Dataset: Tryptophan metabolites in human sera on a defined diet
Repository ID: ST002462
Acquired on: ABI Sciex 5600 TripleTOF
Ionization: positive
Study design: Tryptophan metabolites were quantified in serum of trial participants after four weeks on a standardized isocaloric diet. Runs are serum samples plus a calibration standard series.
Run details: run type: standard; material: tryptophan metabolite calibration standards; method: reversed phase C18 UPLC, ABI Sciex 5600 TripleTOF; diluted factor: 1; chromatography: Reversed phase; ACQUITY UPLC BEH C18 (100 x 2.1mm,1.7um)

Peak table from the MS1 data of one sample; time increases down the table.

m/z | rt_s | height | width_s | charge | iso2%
96.669 | 584 | 4.1e1 | 12 | - | -
201.032 | 584 | 3.3e1 | 14 | - | -
209.102 | 587 | 1.2e2 | 16 | - | -
121.077 | 587 | 8.3e1 | 11 | - | -
105.079 | 587 | 6.6e1 | 32 | - | -
129.966 | 587 | 6.2e1 | 23 | - | -
199.192 | 589 | 6.5e1 | 46 | - | -
116.977 | 591 | 1.8e2 | 21 | - | -
251.156 | 591 | 1.7e2 | 23 | - | -
176.992 | 591 | 1.5e2 | 60 | - | -
132.975 | 591 | 1.5e2 | 34 | - | -
207.973 | 591 | 1.3e2 | 57 | - | -
200.096 | 591 | 1.2e2 | 16 | - | -
145.114 | 591 | 8.1e1 | 18 | - | -
118.976 | 591 | 7.3e1 | 11 | - | -
146.075 | 591 | 5.4e1 | 18 | - | -
181.107 | 593 | 1.6e2 | 25 | - | -
68.999 | 593 | 1.1e2 | 23 | - | -
155.988 | 593 | 9.8e1 | 60 | - | -
182.105 | 593 | 5.5e1 | 25 | - | -
141.102 | 593 | 5.4e1 | 14 | - | -
171.097 | 596 | 1.5e2 | 60 | - | -
105.964 | 596 | 1.1e2 | 48 | - | -
141.998 | 596 | 1.0e2 | 14 | - | -
87.951 | 598 | 1.3e2 | 23 | - | -
223.159 | 598 | 5.8e1 | 32 | - | -
101.069 | 598 | 5.4e1 | 41 | - | -
271.187 | 598 | 5.2e1 | 23 | - | -
237.941 | 598 | 3.6e1 | 18 | - | -
353.360 | 603 | 1.7e2 | 23 | - | -
270.311 | 603 | 1.2e2 | 78 | - | -
160.977 | 603 | 9.9e1 | 30 | - | -
225.938 | 603 | 9.6e1 | 46 | - | -
111.090 | 603 | 9.1e1 | 117 | - | -
214.923 | 603 | 6.9e1 | 14 | - | -
147.059 | 603 | 6.5e1 | 37 | - | -
269.170 | 603 | 6.3e1 | 18 | - | -
201.030 | 603 | 5.9e1 | 18 | - | -
212.905 | 605 | 2.0e2 | 14 | - | -
132.078 | 605 | 1.9e2 | 32 | - | -
144.998 | 605 | 1.5e2 | 21 | - | -
221.142 | 605 | 1.5e2 | 11 | - | -
223.195 | 605 | 1.4e2 | 9 | - | -
218.134 | 605 | 1.3e2 | 32 | - | -
191.957 | 605 | 1.2e2 | 16 | - | -
131.963 | 605 | 1.1e2 | 80 | - | -
268.135 | 605 | 1.0e2 | 53 | - | -
327.121 | 605 | 9.8e1 | 39 | - | -
169.104 | 605 | 9.6e1 | 34 | - | -
219.923 | 605 | 9.5e1 | 23 | - | -
127.985 | 605 | 9.4e1 | 18 | - | -
146.947 | 605 | 8.5e1 | 55 | - | -
134.085 | 605 | 7.8e1 | 28 | - | -
86.103 | 605 | 7.4e1 | 32 | - | -
135.057 | 605 | 7.4e1 | 78 | - | -
143.050 | 605 | 5.3e1 | 18 | - | -
52.021 | 607 | 6.8e1 | 14 | - | -
77.946 | 607 | 5.5e1 | 37 | - | -
185.135 | 610 | 2.4e2 | 7 | - | -
135.958 | 610 | 2.3e2 | 11 | - | -
261.162 | 610 | 2.2e2 | 11 | - | -
90.954 | 610 | 2.1e2 | 11 | - | -
111.972 | 610 | 2.1e2 | 18 | - | -
152.084 | 610 | 2.0e2 | 18 | - | -
124.052 | 610 | 1.9e2 | 9 | - | -
197.140 | 610 | 1.9e2 | 18 | - | -
179.126 | 610 | 1.7e2 | 41 | - | -
160.979 | 610 | 1.7e2 | 7 | - | -
139.977 | 610 | 1.6e2 | 11 | - | -
155.122 | 610 | 1.6e2 | 37 | - | -
195.125 | 610 | 1.5e2 | 14 | - | -
131.131 | 610 | 1.4e2 | 28 | - | -
163.127 | 610 | 1.3e2 | 18 | - | -
96.670 | 610 | 1.3e2 | 18 | - | -
171.166 | 610 | 1.3e2 | 37 | - | -
140.983 | 610 | 1.1e2 | 18 | - | -
100.941 | 610 | 1.1e2 | 46 | - | -
241.912 | 610 | 1.0e2 | 37 | - | -
137.977 | 610 | 1.0e2 | 21 | - | -
223.121 | 610 | 1.0e2 | 14 | - | -
104.080 | 610 | 8.6e1 | 69 | - | -
113.119 | 610 | 8.1e1 | 16 | - | -
215.996 | 610 | 7.5e1 | 18 | - | -
156.119 | 610 | 7.4e1 | 30 | - | -
283.207 | 610 | 7.1e1 | 28 | - | -
215.913 | 610 | 6.2e1 | 11 | - | -
108.054 | 610 | 6.2e1 | 14 | - | -
61.012 | 612 | 1.4e2 | 23 | - | -
83.056 | 612 | 7.8e1 | 48 | - | -
69.017 | 612 | 5.9e1 | 18 | - | -
98.069 | 612 | 5.4e1 | 14 | - | -
81.059 | 612 | 5.2e1 | 18 | - | -
206.046 | 612 | 5.1e1 | 14 | - | -
126.067 | 614 | 2.0e2 | 34 | - | -
120.092 | 614 | 1.4e2 | 14 | - | -
140.976 | 614 | 1.4e2 | 34 | - | -
143.949 | 614 | 1.2e2 | 34 | - | -
139.056 | 614 | 1.1e2 | 9 | - | -
57.938 | 616 | 1.1e2 | 23 | - | -
251.193 | 616 | 9.6e1 | 41 | - | -
74.065 | 616 | 7.5e1 | 67 | - | -
80.003 | 616 | 6.1e1 | 39 | - | -
112.086 | 616 | 5.7e1 | 34 | - | -
213.946 | 616 | 3.7e1 | 14 | - | -
107.095 | 619 | 2.4e2 | 14 | - | -
91.062 | 619 | 2.4e2 | 34 | - | -
123.110 | 619 | 2.3e2 | 14 | - | -
245.914 | 619 | 2.3e2 | 7 | - | -
196.908 | 619 | 2.1e2 | 53 | - | -
164.159 | 619 | 1.9e2 | 14 | - | -
110.070 | 619 | 1.5e2 | 57 | - | -
355.152 | 619 | 1.5e2 | 28 | - | -
393.346 | 619 | 1.4e2 | 23 | - | -
180.127 | 619 | 1.3e2 | 11 | - | -
250.208 | 619 | 1.3e2 | 23 | - | -
167.124 | 619 | 1.2e2 | 64 | - | -
165.079 | 619 | 1.2e2 | 23 | - | -
229.241 | 619 | 1.2e2 | 14 | - | -
158.134 | 619 | 1.2e2 | 7 | - | -
141.106 | 619 | 1.1e2 | 21 | - | -
311.189 | 619 | 1.1e2 | 18 | - | -
181.111 | 619 | 1.1e2 | 25 | - | -
277.175 | 619 | 1.1e2 | 14 | - | -
246.891 | 619 | 1.0e2 | 30 | - | -
218.953 | 619 | 9.5e1 | 23 | - | -
177.076 | 619 | 8.6e1 | 14 | - | -
149.074 | 619 | 7.9e1 | 16 | - | -
114.066 | 619 | 5.2e1 | 18 | - | -
87.949 | 621 | 1.8e2 | 67 | - | -
85.001 | 621 | 1.7e2 | 21 | - | -
53.847 | 621 | 1.4e2 | 57 | - | -
81.943 | 621 | 1.0e2 | 83 | - | -
121.039 | 621 | 9.9e1 | 80 | - | -
178.142 | 621 | 7.9e1 | 28 | - | -
81.076 | 621 | 7.0e1 | 83 | - | -
207.160 | 626 | 1.7e2 | 23 | - | -
353.362 | 626 | 1.6e2 | 18 | - | -
59.052 | 626 | 1.6e2 | 32 | - | -
273.201 | 626 | 1.5e2 | 37 | - | -
358.248 | 626 | 1.3e2 | 41 | - | -
257.167 | 626 | 1.0e2 | 23 | - | -
141.996 | 626 | 9.7e1 | 30 | - | -
275.196 | 626 | 8.9e1 | 18 | - | -
193.107 | 626 | 8.4e1 | 16 | - | -
133.113 | 626 | 7.4e1 | 23 | - | -
123.128 | 626 | 5.8e1 | 37 | - | -
137.075 | 630 | 1.1e2 | 71 | - | -
295.187 | 630 | 1.1e2 | 23 | - | -
237.141 | 630 | 1.0e2 | 25 | - | -
167.091 | 630 | 9.5e1 | 23 | - | -
153.071 | 630 | 9.2e1 | 30 | - | -
291.195 | 630 | 9.2e1 | 34 | - | -
240.118 | 630 | 8.9e1 | 14 | - | -
183.126 | 630 | 8.7e1 | 28 | - | -
197.937 | 630 | 7.6e1 | 32 | - | -
131.999 | 630 | 7.2e1 | 28 | - | -
143.097 | 630 | 6.9e1 | 21 | - | -
224.097 | 630 | 5.0e1 | 18 | - | -
184.905 | 633 | 1.3e2 | 48 | - | -
144.999 | 633 | 1.2e2 | 21 | - | -
104.018 | 633 | 1.1e2 | 76 | - | -
207.972 | 633 | 9.5e1 | 18 | - | -
253.939 | 633 | 7.9e1 | 18 | - | -
367.346 | 635 | 1.1e2 | 28 | - | -
129.983 | 635 | 9.9e1 | 34 | - | -
195.122 | 635 | 9.3e1 | 37 | - | -
217.185 | 635 | 5.1e1 | 37 | - | -
116.980 | 637 | 2.4e2 | 41 | - | -
91.513 | 637 | 1.5e2 | 62 | - | -
175.134 | 637 | 1.2e2 | 18 | - | -
239.266 | 637 | 1.1e2 | 41 | - | -
227.154 | 639 | 9.4e1 | 14 | - | -
259.920 | 639 | 6.9e1 | 11 | - | -
81.059 | 639 | 5.8e1 | 18 | - | -
252.132 | 639 | 5.7e1 | 18 | - | -
56.015 | 639 | 5.4e1 | 18 | - | -
151.128 | 642 | 2.1e2 | 14 | - | -
155.100 | 642 | 1.8e2 | 28 | - | -
197.143 | 642 | 1.8e2 | 30 | - | -
113.045 | 642 | 1.6e2 | 57 | - | -
228.221 | 642 | 1.5e2 | 14 | - | -
260.918 | 642 | 1.2e2 | 37 | - | -
235.234 | 642 | 1.2e2 | 28 | - | -
100.120 | 642 | 1.2e2 | 16 | - | -
189.148 | 642 | 1.1e2 | 21 | - | -
120.092 | 642 | 1.1e2 | 39 | - | -
166.105 | 642 | 1.0e2 | 18 | - | -
137.109 | 642 | 9.1e1 | 16 | - | -
96.053 | 642 | 8.6e1 | 39 | - | -
113.069 | 642 | 8.2e1 | 16 | - | -
153.143 | 644 | 1.2e2 | 92 | - | -
124.051 | 644 | 1.2e2 | 34 | - | -
105.043 | 644 | 6.1e1 | 18 | - | -
87.051 | 644 | 4.3e1 | 23 | - | -
303.922 | 646 | 2.4e2 | 74 | - | -
341.137 | 646 | 2.4e2 | 14 | - | -
125.975 | 646 | 2.4e2 | 30 | - | -
234.010 | 646 | 2.4e2 | 44 | - | -
128.983 | 646 | 2.3e2 | 28 | - | -
221.179 | 646 | 2.2e2 | 34 | - | -
218.892 | 646 | 2.1e2 | 41 | - | -
174.000 | 646 | 2.1e2 | 9 | - | -
247.922 | 646 | 1.9e2 | 9 | - | -
191.126 | 646 | 1.8e2 | 21 | - | -
199.118 | 646 | 1.8e2 | 44 | - | -
201.031 | 646 | 1.7e2 | 18 | - | -
251.192 | 646 | 1.7e2 | 28 | - | -
129.065 | 646 | 1.6e2 | 46 | - | -
83.946 | 646 | 1.6e2 | 67 | - | -
86.947 | 646 | 1.6e2 | 14 | - | -
185.111 | 646 | 1.5e2 | 9 | - | -
211.126 | 646 | 1.5e2 | 14 | - | -
158.099 | 646 | 1.4e2 | 41 | - | -
235.124 | 646 | 1.4e2 | 28 | - | -
191.957 | 646 | 1.3e2 | 28 | - | -
181.952 | 646 | 1.2e2 | 57 | - | -
199.192 | 646 | 1.2e2 | 30 | - | -
121.076 | 646 | 1.2e2 | 32 | - | -
135.940 | 646 | 1.1e2 | 41 | - | -
147.060 | 646 | 1.1e2 | 12 | - | -
144.973 | 646 | 1.1e2 | 23 | - | -
154.983 | 646 | 1.1e2 | 57 | - | -
186.006 | 646 | 1.1e2 | 41 | - | -
218.955 | 646 | 1.0e2 | 32 | - | -
148.993 | 646 | 1.0e2 | 18 | - | -
200.096 | 646 | 9.3e1 | 41 | - | -
169.140 | 646 | 9.1e1 | 18 | - | -
172.117 | 646 | 8.0e1 | 46 | - | -
215.912 | 646 | 6.4e1 | 18 | - | -
141.998 | 649 | 8.3e1 | 28 | - | -
181.142 | 653 | 1.7e2 | 30 | - | -
193.143 | 653 | 1.5e2 | 92 | - | -
234.119 | 653 | 1.5e2 | 62 | - | -
127.053 | 653 | 1.0e2 | 25 | - | -
128.084 | 653 | 1.0e2 | 18 | - | -
195.140 | 653 | 9.8e1 | 18 | - | -
119.098 | 653 | 8.5e1 | 37 | - | -
144.011 | 653 | 8.1e1 | 46 | - | -
105.964 | 653 | 7.5e1 | 28 | - | -
113.118 | 653 | 7.1e1 | 30 | - | -
146.947 | 653 | 6.6e1 | 37 | - | -
134.085 | 653 | 6.5e1 | 25 | - | -
170.115 | 653 | 6.1e1 | 37 | - | -
88.083 | 653 | 5.4e1 | 37 | - | -
72.085 | 653 | 5.1e1 | 23 | - | -
129.985 | 658 | 1.5e2 | 25 | - | -
311.184 | 658 | 1.2e2 | 18 | - | -
276.940 | 658 | 8.8e1 | 21 | - | -
165.109 | 658 | 8.2e1 | 16 | - | -
144.995 | 658 | 8.0e1 | 23 | - | -
164.160 | 658 | 6.2e1 | 25 | - | -
275.924 | 660 | 2.3e2 | 18 | - | -
188.076 | 660 | 2.0e2 | 34 | - | -
220.138 | 660 | 2.0e2 | 32 | - | -
251.155 | 660 | 2.0e2 | 14 | - | -
217.884 | 660 | 1.8e2 | 57 | - | -
267.155 | 660 | 1.7e2 | 32 | - | -
95.094 | 660 | 1.5e2 | 83 | - | -
167.093 | 660 | 1.4e2 | 21 | - | -
213.912 | 660 | 1.1e2 | 14 | - | -
392.338 | 660 | 1.1e2 | 23 | - | -
239.191 | 660 | 1.1e2 | 18 | - | -
148.950 | 660 | 1.1e2 | 25 | - | -
235.158 | 660 | 1.1e2 | 18 | - | -
138.142 | 660 | 1.0e2 | 18 | - | -
139.054 | 660 | 9.9e1 | 39 | - | -
123.128 | 660 | 9.7e1 | 28 | - | -
116.938 | 660 | 9.7e1 | 30 | - | -
86.066 | 660 | 9.7e1 | 41 | - | -
141.106 | 660 | 6.9e1 | 41 | - | -
109.090 | 660 | 5.7e1 | 67 | - | -
205.109 | 662 | 2.4e2 | 28 | - | -
243.913 | 662 | 2.1e2 | 80 | - | -
245.911 | 662 | 1.6e2 | 14 | - | -
341.139 | 662 | 1.4e2 | 16 | - | -
171.098 | 662 | 9.6e1 | 34 | - | -
224.096 | 662 | 9.4e1 | 14 | - | -
223.933 | 662 | 8.8e1 | 18 | - | -
349.229 | 662 | 8.7e1 | 16 | - | -
295.189 | 662 | 8.0e1 | 14 | - | -
271.146 | 662 | 6.1e1 | 25 | - | -
186.136 | 662 | 5.7e1 | 23 | - | -
151.937 | 662 | 5.4e1 | 16 | - | -
140.002 | 665 | 2.4e2 | 11 | - | -
371.149 | 665 | 2.4e2 | 21 | - | -
203.075 | 665 | 2.2e2 | 30 | - | -
215.151 | 665 | 2.1e2 | 60 | - | -
118.948 | 665 | 1.7e2 | 30 | - | -
147.128 | 665 | 1.7e2 | 23 | - | -
125.998 | 665 | 1.6e2 | 60 | - | -
279.192 | 665 | 1.6e2 | 46 | - | -
237.140 | 665 | 1.6e2 | 21 | - | -
197.140 | 665 | 1.4e2 | 18 | - | -
228.222 | 665 | 1.4e2 | 9 | - | -
175.130 | 665 | 1.3e2 | 18 | - | -
355.115 | 665 | 1.2e2 | 41 | - | -
177.075 | 665 | 1.1e2 | 14 | - | -
93.078 | 665 | 1.0e2 | 28 | - | -
188.114 | 665 | 1.0e2 | 16 | - | -
132.974 | 665 | 1.0e2 | 44 | - | -
156.907 | 665 | 9.7e1 | 16 | - | -
200.096 | 665 | 9.7e1 | 21 | - | -
111.092 | 665 | 9.2e1 | 9 | - | -
131.131 | 665 | 8.4e1 | 9 | - | -
139.088 | 665 | 7.6e1 | 9 | - | -
225.937 | 665 | 7.4e1 | 28 | - | -
237.968 | 665 | 5.7e1 | 18 | - | -
70.996 | 667 | 2.2e2 | 14 | - | -
57.938 | 667 | 9.2e1 | 44 | - | -
358.251 | 667 | 8.8e1 | 11 | - | -
253.137 | 667 | 8.2e1 | 28 | - | -
98.070 | 667 | 5.9e1 | 21 | - | -
189.147 | 667 | 5.2e1 | 16 | - | -
185.004 | 669 | 2.1e2 | 25 | - | -
115.101 | 669 | 1.8e2 | 11 | - | -
192.159 | 669 | 1.8e2 | 14 | - | -
84.051 | 669 | 1.7e2 | 99 | - | -
135.093 | 669 | 1.4e2 | 39 | - | -
197.102 | 669 | 1.1e2 | 18 | - | -
127.061 | 669 | 8.7e1 | 21 | - | -
151.162 | 669 | 7.6e1 | 11 | - | -
235.233 | 672 | 4.6e1 | 14 | - | -
371.364 | 681 | 1.1e2 | 67 | - | -
191.128 | 681 | 8.3e1 | 9 | - | -
158.020 | 681 | 4.9e1 | 18 | - | -
135.094 | 683 | 1.6e2 | 23 | - | -
392.342 | 683 | 1.3e2 | 21 | - | -
163.129 | 683 | 7.4e1 | 46 | - | -
171.084 | 683 | 5.1e1 | 14 | - | -
210.139 | 688 | 3.9e1 | 14 | - | -
131.980 | 690 | 1.7e2 | 46 | - | -
61.011 | 690 | 1.2e2 | 39 | - | -
68.999 | 690 | 1.0e2 | 53 | - | -
74.943 | 690 | 1.0e2 | 152 | - | -
123.066 | 692 | 2.5e2 | 37 | - | -
273.200 | 692 | 2.4e2 | 28 | - | -
187.080 | 692 | 2.3e2 | 25 | - | -
179.126 | 692 | 2.3e2 | 30 | - | -
215.150 | 692 | 2.2e2 | 18 | - | -
155.019 | 692 | 2.0e2 | 23 | - | -
270.313 | 692 | 1.9e2 | 21 | - | -
241.914 | 692 | 1.9e2 | 18 | - | -
167.090 | 692 | 1.8e2 | 21 | - | -
129.065 | 692 | 1.7e2 | 48 | - | -
119.968 | 692 | 1.7e2 | 16 | - | -
197.937 | 692 | 1.7e2 | 25 | - | -
172.116 | 692 | 1.6e2 | 21 | - | -
167.126 | 692 | 1.6e2 | 32 | - | -
127.974 | 692 | 1.6e2 | 39 | - | -
102.963 | 692 | 1.6e2 | 48 | - | -
135.057 | 692 | 1.5e2 | 16 | - | -
132.078 | 692 | 1.4e2 | 51 | - | -
133.116 | 692 | 1.2e2 | 11 | - | -
186.006 | 692 | 1.2e2 | 37 | - | -
291.191 | 692 | 1.2e2 | 23 | - | -
153.072 | 692 | 1.1e2 | 34 | - | -
144.080 | 692 | 1.1e2 | 30 | - | -
107.960 | 692 | 1.1e2 | 37 | - | -
176.992 | 692 | 1.1e2 | 28 | - | -
116.937 | 692 | 9.8e1 | 18 | - | -
125.118 | 692 | 9.5e1 | 21 | - | -
133.042 | 692 | 9.2e1 | 44 | - | -
99.053 | 692 | 8.5e1 | 34 | - | -
83.056 | 692 | 7.8e1 | 78 | - | -
120.092 | 692 | 7.4e1 | 51 | - | -
109.075 | 692 | 7.1e1 | 34 | - | -
93.077 | 692 | 6.7e1 | 34 | - | -
98.992 | 692 | 6.2e1 | 37 | - | -
183.159 | 692 | 6.1e1 | 23 | - | -
80.947 | 692 | 5.1e1 | 32 | - | -
258.918 | 695 | 2.3e2 | 34 | - | -
279.128 | 695 | 2.3e2 | 46 | - | -
85.948 | 695 | 2.2e2 | 71 | - | -
91.062 | 695 | 1.9e2 | 34 | - | -
167.935 | 695 | 1.8e2 | 37 | - | -
171.016 | 695 | 1.7e2 | 37 | - | -
157.100 | 695 | 1.7e2 | 30 | - | -
94.073 | 695 | 1.4e2 | 44 | - | -
245.913 | 695 | 1.4e2 | 37 | - | -
199.192 | 695 | 1.3e2 | 23 | - | -
111.972 | 695 | 1.3e2 | 25 | - | -
195.142 | 695 | 1.3e2 | 14 | - | -
121.040 | 695 | 1.1e2 | 51 | - | -
201.096 | 695 | 1.0e2 | 18 | - | -
111.054 | 695 | 9.8e1 | 34 | - | -
113.045 | 695 | 9.8e1 | 30 | - | -
193.107 | 695 | 8.8e1 | 25 | - | -
55.045 | 695 | 8.5e1 | 30 | - | -
138.071 | 695 | 7.2e1 | 41 | - | -
225.937 | 695 | 6.8e1 | 14 | - | -
223.093 | 695 | 6.6e1 | 23 | - | -
116.082 | 695 | 5.6e1 | 28 | - | -
149.075 | 695 | 5.1e1 | 14 | - | -
149.107 | 697 | 2.4e2 | 28 | - | -
140.002 | 697 | 2.4e2 | 21 | - | -
223.157 | 697 | 2.3e2 | 11 | - | -
103.965 | 697 | 2.2e2 | 39 | - | -
160.979 | 697 | 2.2e2 | 14 | - | -
162.015 | 697 | 1.8e2 | 44 | - | -
223.120 | 697 | 1.8e2 | 18 | - | -
